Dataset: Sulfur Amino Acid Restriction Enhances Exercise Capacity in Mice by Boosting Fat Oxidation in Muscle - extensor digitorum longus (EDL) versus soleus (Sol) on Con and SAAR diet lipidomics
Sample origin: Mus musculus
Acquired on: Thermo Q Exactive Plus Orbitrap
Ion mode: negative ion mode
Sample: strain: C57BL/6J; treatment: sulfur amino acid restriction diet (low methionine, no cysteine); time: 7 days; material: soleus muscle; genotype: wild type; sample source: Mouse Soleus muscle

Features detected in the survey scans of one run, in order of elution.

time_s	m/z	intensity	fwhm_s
407	347.144	3.6e5	10
407	705.371	3.1e5	64
407	665.303	3.0e5	11
407	391.213	2.5e5	57
407	359.151	2.3e5	11
407	771.359	2.3e5	36
407	539.323	2.2e5	47
407	234.976	2.0e5	18
407	587.342	1.8e5	15
408	369.229	6.5e5	54
408	517.302	5.1e5	57
408	957.492	3.1e5	26
408	459.297	2.6e5	39
408	689.376	2.0e5	40
408	884.458	1.9e5	14
409	265.108	5.2e5	13
409	469.281	3.7e5	54
409	271.171	3.2e5	7
409	331.156	2.4e5	60
409	941.498	2.3e5	20
409	495.297	2.1e5	51
411	375.181	1.0e6	17
411	239.060	3.9e5	17
411	391.175	3.7e5	11
411	322.239	2.9e5	7
411	650.347	2.0e5	15
411	473.313	1.9e5	36
411	224.028	1.9e5	10
412	439.270	5.0e5	35
412	233.118	4.6e5	13
412	719.349	3.9e5	50
412	883.455	3.7e5	33
412	333.171	3.2e5	58
412	513.307	3.2e5	56
412	445.282	2.4e5	31
412	279.124	2.4e5	21
412	405.251	2.4e5	11
412	301.239	1.8e5	8
412	525.307	1.8e5	29
414	325.202	1.1e6	63
414	221.118	9.1e5	10
414	223.171	8.9e5	10
414	383.244	7.3e5	64
414	231.176	4.6e5	11
414	373.260	2.3e5	31
414	536.279	2.3e5	11
414	796.405	1.8e5	18
415	247.170	8.1e5	24
415	315.161	6.0e5	18
415	361.166	4.2e5	38
415	471.297	4.1e5	49
415	261.150	3.3e5	39
415	291.124	2.0e5	6
416	251.129	7.7e5	17
416	247.134	4.7e5	11
416	363.146	2.6e5	8
416	355.194	2.4e5	18
416	500.024	2.2e5	8
418	367.249	8.4e5	28
418	321.171	5.0e5	54
418	497.313	3.7e5	53
418	483.297	3.2e5	56
418	629.353	1.8e5	17
418	371.186	1.7e5	6
418	853.444	1.5e5	8
419	335.187	8.2e5	40
419	339.218	6.5e5	65
419	867.460	3.0e5	38
419	605.353	1.6e5	11
420	485.313	3.6e5	56
420	308.159	2.7e5	15
420	559.349	1.5e5	10
420	617.354	1.5e5	8
422	321.132	8.7e5	8
422	441.286	8.7e5	28
422	307.192	6.1e5	72
422	533.313	2.7e5	8
422	597.365	1.6e5	8
422	705.407	1.3e5	11
423	399.275	8.3e5	42
423	397.260	7.6e5	49
423	365.234	4.0e5	60
423	495.260	3.0e5	13
423	555.354	2.4e5	50
423	361.179	2.1e5	6
423	777.429	1.5e5	11
425	395.208	4.6e5	11
425	535.343	4.4e5	60
425	339.145	2.3e5	38
425	515.323	2.2e5	61
425	379.177	1.6e5	15
426	425.291	5.8e5	64
426	381.265	4.8e5	100
426	541.338	3.0e5	54
426	423.276	2.9e5	63
426	511.328	2.8e5	50
426	541.265	2.3e5	6
426	543.354	2.0e5	61
426	359.151	1.7e5	7
427	455.302	5.7e5	42
427	261.113	5.3e5	10
427	265.007	4.9e5	6
427	411.276	4.6e5	53
427	379.214	2.9e5	47
427	409.260	2.6e5	40
427	343.260	2.5e5	6
427	387.276	2.3e5	51
427	400.279	2.2e5	33
427	545.333	1.8e5	24
429	417.226	1.1e6	12
429	220.147	8.3e5	17
429	309.154	5.1e5	11
429	671.454	5.0e5	8
429	317.176	4.3e5	57
429	431.221	4.0e5	7
429	211.053	3.9e5	8
429	283.138	3.8e5	21
429	331.249	3.7e5	17
429	629.408	3.6e5	8
429	395.280	3.6e5	63
429	287.129	3.3e5	11
429	329.153	3.3e5	21
429	428.301	3.2e5	8
429	389.161	3.2e5	11
429	527.323	2.9e5	54
429	535.311	2.8e5	43
429	559.332	2.6e5	6
429	207.175	2.6e5	8
429	397.200	2.4e5	7
429	851.429	2.3e5	31
429	436.206	1.9e5	45
429	835.432	1.8e5	19
429	305.140	1.6e5	14
429	483.260	1.6e5	10
430	337.202	9.7e5	45
430	501.271	6.7e5	10
430	500.058	6.5e5	12
430	235.171	5.3e5	15
430	207.103	4.8e5	19
430	591.427	4.8e5	7
430	429.286	4.0e5	57
430	347.151	3.5e5	17
430	343.155	3.0e5	14
430	221.082	3.0e5	7
430	254.119	2.7e5	7
430	330.237	2.2e5	33
430	501.344	2.1e5	29
430	366.201	1.6e5	21
432	291.161	1.1e6	18
432	235.134	5.4e5	40
432	289.145	5.3e5	28
432	481.318	3.0e5	53
432	361.203	2.1e5	42
432	523.327	1.6e5	47
432	599.380	1.5e5	46
433	309.207	1.1e6	26
433	341.176	1.1e6	11
433	249.186	9.4e5	18
433	319.192	8.9e5	32
433	237.150	5.3e5	56
433	281.140	5.2e5	12
433	445.200	3.1e5	10
433	379.203	3.1e5	8
433	239.075	2.4e5	8
433	529.338	2.1e5	46
433	343.132	1.8e5	14
434	329.234	1.1e6	38
434	347.244	3.9e5	18
434	367.177	3.5e5	11
434	379.156	2.4e5	14
434	401.291	2.2e5	25
434	553.339	2.0e5	38
434	475.262	1.9e5	7
434	301.145	1.6e5	19
434	509.312	1.6e5	33
434	613.359	1.5e5	17
436	457.318	4.0e5	51
436	499.328	4.0e5	49
436	471.333	3.3e5	58
436	495.333	2.6e5	49
436	467.244	2.5e5	8
436	201.150	2.5e5	40
436	403.177	1.5e5	7
436	629.354	1.4e5	8
437	291.197	4.4e5	49
437	467.302	2.8e5	56
437	494.049	2.6e5	17
437	496.046	2.5e5	15
437	472.327	2.5e5	6
437	257.095	2.4e5	7
437	373.215	1.9e5	17
439	363.114	9.1e5	10
439	329.270	5.1e5	13
439	469.317	4.8e5	49
439	263.129	3.8e5	25
439	443.302	3.4e5	61
439	369.183	3.4e5	19
439	235.098	2.9e5	11
439	525.344	2.5e5	71
439	323.169	2.3e5	21
